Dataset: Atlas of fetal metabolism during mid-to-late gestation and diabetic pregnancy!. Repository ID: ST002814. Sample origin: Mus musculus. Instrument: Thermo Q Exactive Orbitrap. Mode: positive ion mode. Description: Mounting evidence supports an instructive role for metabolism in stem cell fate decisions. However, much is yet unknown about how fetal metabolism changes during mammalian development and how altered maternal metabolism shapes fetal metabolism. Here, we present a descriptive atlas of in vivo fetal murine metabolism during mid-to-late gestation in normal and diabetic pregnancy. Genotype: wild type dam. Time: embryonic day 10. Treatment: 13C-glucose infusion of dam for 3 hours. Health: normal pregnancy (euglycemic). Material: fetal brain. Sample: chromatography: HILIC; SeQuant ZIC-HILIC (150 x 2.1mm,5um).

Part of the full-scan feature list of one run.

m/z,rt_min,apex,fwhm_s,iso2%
406.8856,17.66,1.4e4,38,-
264.9325,17.66,1.2e4,31,-
244.9014,17.66,1.1e4,31,-
262.9372,17.66,1.1e4,45,-
280.9099,17.66,6.4e3,24,-
335.1561,17.66,6.0e3,134,-
113.0596,17.66,5.2e3,20,-
193.1427,17.66,4.8e3,28,-
226.9354,17.72,9.0e4,24,15
292.9067,17.72,6.5e4,20,-
268.8920,17.72,4.7e4,24,-
212.1248,17.72,3.9e4,17,-
186.9112,17.72,3.5e4,28,-
226.9033,17.72,3.3e4,20,-
308.8842,17.72,2.8e4,17,-
250.8906,17.72,1.9e4,20,-
204.9219,17.72,1.5e4,21,-
145.0183,17.72,1.5e4,123,-
212.1374,17.72,1.3e4,31,-
328.9086,17.72,1.2e4,17,-
284.9189,17.72,1.1e4,21,-
121.0186,17.72,1.1e4,124,-
424.0215,17.72,1.0e4,14,-
310.9109,17.72,8.7e3,21,-
270.8925,17.72,7.9e3,14,-
168.0431,17.72,7.8e3,204,-
162.0447,17.72,7.5e3,93,-
140.9966,17.72,7.1e3,158,-
196.1172,17.72,6.4e3,288,-
128.0815,17.72,5.2e3,24,-
358.8781,17.77,4.2e4,20,-
464.8423,17.77,2.9e4,17,-
212.1757,17.77,2.3e4,24,-
266.8957,17.77,2.1e4,17,-
374.8551,17.77,1.7e4,17,-
530.8115,17.77,1.7e4,14,-
414.8474,17.77,1.1e4,17,-
334.8723,17.77,8.2e3,17,-
294.9041,17.77,7.5e3,14,-
212.0626,17.83,2.7e4,20,-
182.0230,17.83,2.6e4,197,-
212.0139,17.83,1.5e4,34,-
570.8067,17.83,1.2e4,13,-
159.1618,17.83,8.3e3,30,-
158.1861,17.83,6.0e3,24,-
84.0810,17.83,5.8e3,45,-
142.0050,17.94,3.1e4,107,-
143.9841,18.00,1.1e4,13,-
89.1075,18.10,1.2e5,256,-
261.1199,18.10,4.4e4,299,-
70.3153,18.10,2.9e4,9,-
128.9357,18.15,3.2e5,22,-
296.0501,18.15,3.8e4,38,-
186.9113,18.15,3.0e4,35,-
362.0215,18.15,2.4e4,35,-
168.9706,18.20,2.6e5,19,-
146.1647,18.20,1.2e5,535,-
274.9616,18.20,7.5e4,19,-
296.9742,18.20,7.1e4,25,-
159.1678,18.20,7.0e4,69,-
358.8790,18.20,6.3e4,25,-
275.0287,18.20,5.2e4,32,-
72.0812,18.20,3.6e4,203,-
257.0982,18.20,3.4e4,45,-
82.0265,18.20,3.3e4,28,-
174.1119,18.20,2.3e4,580,-
340.0395,18.20,2.2e4,32,-
758.8176,18.25,3.2e5,22,-
698.7899,18.25,3.1e5,25,-
168.9684,18.25,3.1e5,22,-
128.9915,18.25,2.9e5,19,-
906.7725,18.25,2.9e5,25,-
168.9527,18.25,2.5e5,25,-
769.8086,18.25,2.4e5,22,-
747.8263,18.25,2.3e5,19,-
842.7992,18.25,2.2e5,22,-
168.9512,18.25,2.1e5,28,-
853.7902,18.25,1.7e5,22,-
169.0027,18.25,1.6e5,22,-
128.9330,18.25,1.6e5,22,-
234.9554,18.25,1.5e5,22,-
926.7811,18.25,1.5e5,22,-
612.8355,18.25,1.4e5,22,-
528.8543,18.25,1.3e5,22,-
128.9152,18.25,1.3e5,19,-
696.8170,18.25,1.2e5,25,-
720.7710,18.25,1.2e5,22,-
274.8933,18.25,9.5e4,22,-
759.3190,18.25,9.4e4,22,-
665.8166,18.25,8.7e4,16,-
990.7544,18.25,8.6e4,25,-
274.8612,18.25,8.4e4,25,-
296.9701,18.25,8.3e4,25,-
168.9152,18.25,7.9e4,25,-
475.8717,18.25,7.9e4,19,-
928.7540,18.25,7.9e4,22,-
979.7636,18.25,7.7e4,25,-
664.3459,18.25,7.5e4,22,-
180.9632,18.25,6.9e4,42,-
318.8790,18.25,6.7e4,22,-
202.9207,18.25,6.5e4,38,-
707.8085,18.25,5.7e4,22,-
354.8937,18.25,5.6e4,25,-
854.2911,18.25,5.4e4,19,-
525.8970,18.25,5.1e4,19,-
274.8887,18.25,4.9e4,25,-
917.7625,18.25,4.9e4,22,-
560.3551,18.25,4.7e4,19,-
235.0123,18.25,4.7e4,25,-
169.9792,18.25,4.6e4,22,-
273.9510,18.25,4.5e4,25,-
86.5356,18.25,4.4e4,22,-
274.7858,18.25,4.3e4,32,-
549.3645,18.25,4.2e4,16,-
216.0654,18.25,4.2e4,48,-
274.8964,18.25,4.0e4,22,-
297.0514,18.25,3.9e4,25,-
340.8590,18.25,3.8e4,22,-
550.8360,18.25,3.8e4,28,-
226.9036,18.25,3.6e4,28,-
312.9059,18.25,3.5e4,35,-
875.7724,18.25,3.4e4,22,-
580.3649,18.25,3.3e4,22,-
292.9193,18.25,3.1e4,19,-
295.9327,18.25,2.9e4,16,-
106.9838,18.25,2.6e4,25,-
405.1975,18.25,2.4e4,45,-
579.8628,18.31,3.1e5,19,-
601.8443,18.31,3.1e5,19,-
105.0423,18.31,3.0e5,32,-
685.8266,18.31,2.9e5,22,-
643.8354,18.31,2.9e5,19,-
211.9509,18.31,2.7e5,25,-
559.8536,18.31,2.4e5,22,-
147.9975,18.31,2.4e5,32,-
727.8174,18.31,2.4e5,22,-
946.7908,18.31,2.4e5,25,-
636.7904,18.31,2.3e5,22,-
760.7897,18.31,1.8e5,25,-
811.7996,18.31,1.6e5,22,-
789.8174,18.31,1.6e5,22,-
831.8090,18.31,1.6e5,16,-
314.9009,18.31,1.5e5,25,-
782.7715,18.31,1.5e5,19,-
317.9145,18.31,1.4e5,22,-
895.7815,18.31,1.3e5,22,-
70.3156,18.31,1.2e5,19,-
633.3465,18.31,1.2e5,16,-
212.0318,18.31,1.1e5,28,-
186.9558,18.31,1.1e5,32,-
506.8718,18.31,1.1e5,22,-
398.8832,18.31,1.1e5,22,-
780.7986,18.31,9.7e4,16,-
937.7726,18.31,9.4e4,25,-
622.3558,18.31,9.1e4,19,-
79.6468,18.31,9.1e4,16,-
209.9716,18.31,8.7e4,28,-
190.9531,18.31,8.7e4,25,-
844.7716,18.31,8.5e4,19,-
873.7998,18.31,8.3e4,25,-
717.3286,18.31,8.3e4,22,-
591.3552,18.31,8.1e4,19,-
539.8442,18.31,7.6e4,22,-
915.7901,18.31,7.4e4,22,-
145.9795,18.31,7.3e4,32,-
77.2044,18.31,6.9e4,19,-
251.9432,18.31,6.6e4,22,-
623.8261,18.31,6.4e4,22,-
379.9147,18.31,6.3e4,22,-
206.9424,18.31,6.3e4,45,-
116.0817,18.31,6.2e4,38,-
420.8649,18.31,5.8e4,25,-
644.3371,18.31,5.7e4,19,-
812.3012,18.31,5.5e4,19,-
602.3466,18.31,5.5e4,19,-
250.9319,18.31,5.3e4,42,-
728.3194,18.31,5.3e4,19,-
88.9781,18.31,5.2e4,22,-
72.7580,18.31,5.2e4,19,-
686.3277,18.31,4.9e4,22,-
166.9742,18.31,4.8e4,35,-
268.8922,18.31,4.7e4,35,-
455.8626,18.31,4.7e4,22,-
463.8970,18.31,4.4e4,19,-
357.9068,18.31,4.3e4,16,-
770.3097,18.31,4.2e4,22,-
91.2858,18.31,4.0e4,22,-
843.3008,18.31,3.7e4,32,-
655.3276,18.31,3.6e4,28,-
98.3093,18.31,3.3e4,22,-
697.3194,18.31,3.2e4,28,-
75.2003,18.31,2.7e4,19,-
74.2285,18.31,2.5e4,25,-
286.9267,18.31,2.4e4,38,-
529.3547,18.31,2.3e4,25,-
74.9811,18.31,2.1e4,16,-
168.9192,18.36,1.9e5,19,-
128.9432,18.36,1.9e5,22,-
128.9393,18.36,1.8e5,22,-
517.8626,18.36,1.7e5,19,-
537.8718,18.36,1.5e5,25,-
168.8862,18.36,1.4e5,22,-
128.9645,18.36,1.3e5,28,-
256.0576,18.36,1.2e5,38,-
592.7997,18.36,1.1e5,22,-
675.3375,18.36,1.0e5,19,-
801.3095,18.36,9.0e4,16,-
864.7803,18.36,8.5e4,22,-
292.9068,18.36,8.5e4,45,-
104.0082,18.36,8.4e4,35,-
168.9244,18.36,8.4e4,19,-
127.9691,18.36,8.2e4,28,-
128.9742,18.36,7.9e4,19,-
168.9300,18.36,7.7e4,19,-
804.7531,18.36,7.7e4,22,-
658.7702,18.36,7.6e4,25,-
234.9068,18.36,7.4e4,32,-
497.8529,18.36,7.4e4,19,-
466.8540,18.36,7.3e4,19,-
706.3371,18.36,7.1e4,19,-
581.8352,18.36,6.9e4,22,-
444.8709,18.36,6.3e4,19,-
948.7611,18.36,5.8e4,19,-
318.9579,18.36,5.8e4,32,-
168.9574,18.36,5.5e4,25,-
748.3281,18.36,5.4e4,28,-
84.9633,18.36,5.3e4,22,-
833.7802,18.36,5.1e4,19,-
927.2827,18.36,5.0e4,16,-
749.7990,18.36,4.9e4,25,-
296.9026,18.36,4.8e4,19,-
791.7895,18.36,4.1e4,25,-
423.8782,18.36,4.1e4,13,-
413.8714,18.36,4.0e4,25,-
718.8001,18.36,3.9e4,22,-
634.8187,18.36,3.9e4,22,-
957.7797,18.36,3.7e4,25,-
274.7895,18.36,3.4e4,28,-
401.8964,18.36,3.4e4,19,-
393.8599,18.36,3.4e4,13,-
790.3192,18.36,3.3e4,19,-
212.9684,18.36,3.3e4,19,-
274.9824,18.36,3.3e4,25,-
378.8775,18.36,3.2e4,35,-
168.9269,18.36,3.0e4,28,-
441.9148,18.36,3.0e4,16,-
252.0241,18.36,3.0e4,28,-
184.9604,18.36,2.8e4,45,-
212.9005,18.36,2.7e4,28,-
168.7697,18.36,2.7e4,25,-
82.0892,18.36,2.4e4,16,-
79.7239,18.36,1.9e4,19,-
168.9392,18.42,1.8e5,32,-
128.9611,18.42,1.1e5,22,-
234.8760,18.42,1.1e5,26,-
128.9654,18.42,8.6e4,26,-
484.8931,18.42,8.3e4,38,-
140.9708,18.42,7.8e4,79,-
296.8589,18.42,6.2e4,35,-
274.8572,18.42,6.0e4,29,-
128.8368,18.42,5.1e4,28,-
168.9635,18.42,4.9e4,19,-
275.0324,18.42,3.9e4,25,-
128.9932,18.47,1.1e5,30,-
640.8311,18.47,6.8e4,13,-
168.9614,18.47,6.7e4,28,-
682.8217,18.47,5.7e4,20,-
234.9593,18.47,5.4e4,20,-
724.8135,18.47,4.4e4,17,-
671.8315,18.47,3.7e4,16,-
162.9283,18.47,3.1e4,45,-
816.7819,18.52,7.5e4,16,-
900.7642,18.52,5.5e4,16,-
692.7814,18.52,5.2e4,13,-
766.8033,18.52,5.2e4,13,-
794.8008,18.52,5.1e4,13,-
598.8409,18.52,4.6e4,13,-
754.7810,18.52,4.2e4,16,-
651.8219,18.52,3.1e4,23,-
502.8101,18.52,3.1e4,13,-
228.9501,18.52,2.4e4,79,-
418.8544,18.58,2.7e5,20,-
564.8364,18.58,2.3e5,20,-
480.8545,18.58,2.3e5,20,-
396.8465,18.58,1.9e5,20,-
648.8184,18.58,1.7e5,16,-
502.8363,18.58,1.6e5,20,-
626.8365,18.58,1.6e5,20,-
440.8365,18.58,1.4e5,20,-
732.7998,18.58,1.3e5,16,-
710.8181,18.58,1.1e5,20,-
462.8179,18.58,1.0e5,20,-
586.8182,18.58,9.3e4,20,-
670.8001,18.58,8.6e4,16,-
524.8179,18.58,7.8e4,20,-
292.8807,18.58,7.3e4,23,-
608.7999,18.58,5.3e4,16,-
128.9152,18.58,4.7e4,23,-
568.7818,18.58,3.2e4,13,-
630.7822,18.58,3.1e4,13,-
546.8005,18.58,2.9e4,13,-
714.7641,18.58,2.9e4,13,-
376.8886,18.58,2.7e4,16,-
374.8650,18.58,1.8e4,13,-
137.9834,18.58,1.5e4,13,-
268.9009,18.63,2.9e5,23,-
458.8725,18.63,1.6e5,23,-
224.9114,18.63,1.2e5,27,-
664.7925,18.63,9.3e4,20,-
184.8927,18.63,4.2e4,17,-
152.9715,18.63,3.8e4,27,-
270.8991,18.63,2.2e4,17,-
84.9114,18.63,1.9e4,26,-
192.9640,18.63,1.6e4,13,-
580.8103,18.68,1.4e5,17,-
434.8283,18.68,1.2e5,23,-
496.8284,18.68,1.2e5,23,-
144.9328,18.68,8.7e4,30,-
518.8104,18.68,8.7e4,17,-
412.8209,18.68,7.9e4,17,-
748.7743,18.68,7.6e4,13,-
642.8103,18.68,6.8e4,20,-
144.9316,18.68,6.5e4,33,-
456.8102,18.68,6.2e4,20,-
478.7921,18.68,6.1e4,17,-
230.9069,18.68,5.4e4,27,-
144.8813,18.68,5.1e4,13,-
602.7920,18.68,5.0e4,17,-
726.7913,18.68,4.5e4,20,-
686.7738,18.68,4.0e4,17,-
848.7294,18.68,3.4e4,13,-
374.8258,18.68,3.3e4,17,-
540.7920,18.68,3.3e4,20,-
144.9027,18.68,3.1e4,30,-
218.8948,18.68,1.9e4,26,-
412.8464,18.74,3.2e5,26,15
558.8285,18.74,2.6e5,23,14
372.8280,18.74,2.0e5,23,-
144.9462,18.74,1.5e5,23,-
144.9092,18.74,1.3e5,13,-
474.8465,18.74,1.3e5,26,-
308.8545,18.74,7.6e4,26,-
352.8440,18.74,6.7e4,23,-
764.7481,18.74,4.7e4,17,-
494.7660,18.74,4.2e4,23,-
742.7661,18.74,4.0e4,23,-
184.9471,18.74,3.9e4,20,-
618.7660,18.74,3.8e4,20,-
144.9173,18.74,3.7e4,30,-
702.7479,18.74,3.5e4,17,-
864.7045,18.74,2.7e4,23,-
228.0057,18.74,2.6e4,46,-
144.9362,18.74,2.5e4,23,-
556.7659,18.74,2.4e4,17,-
476.8446,18.74,2.0e4,17,-
646.7585,18.74,1.9e4,17,-
640.7474,18.74,1.8e4,20,-
500.8668,18.74,1.7e4,20,-
200.8642,18.74,1.7e4,26,-
78.9581,18.74,1.6e4,23,-
242.9095,18.74,1.6e4,20,-
180.9032,18.74,1.4e4,26,-
574.8025,18.80,2.3e5,26,-
390.8645,18.80,2.2e5,23,-
284.8748,18.80,1.3e5,23,-
596.7842,18.80,1.1e5,23,-
160.9227,18.80,1.1e5,23,-
512.8025,18.80,1.1e5,26,-
450.8022,18.80,8.8e4,26,-
696.7401,18.80,6.5e4,23,-
680.7661,18.80,6.1e4,23,-
658.7840,18.80,6.0e4,23,-
534.7839,18.80,5.8e4,23,-
576.8008,18.80,5.7e4,26,-
428.7953,18.80,5.1e4,20,-
472.7844,18.80,4.4e4,23,-
780.7222,18.80,4.3e4,20,-
718.7215,18.80,3.5e4,20,-
598.7826,18.80,2.9e4,20,-
200.9245,18.80,2.9e4,23,-
78.9636,18.80,2.8e4,30,-
392.8620,18.80,2.5e4,26,-
286.8728,18.80,1.9e4,20,-
436.8264,18.80,1.7e4,20,-
660.7828,18.80,1.7e4,17,-
802.7023,18.80,1.7e4,20,-
162.9215,18.80,1.6e4,23,-
572.7389,18.80,1.5e4,16,-
428.8203,18.86,3.0e5,23,-
80.9541,18.86,2.0e5,23,-
406.8385,18.86,1.8e5,23,-
490.8205,18.86,1.3e5,23,-
388.8019,18.86,1.2e5,23,-
144.9208,18.86,1.1e5,33,-
246.8807,18.86,8.3e4,26,-
324.8285,18.86,8.0e4,20,-
362.8099,18.86,7.5e4,23,-
164.8970,18.86,6.8e4,26,-
112.9796,18.86,5.9e4,39,-
144.9342,18.86,5.9e4,26,-
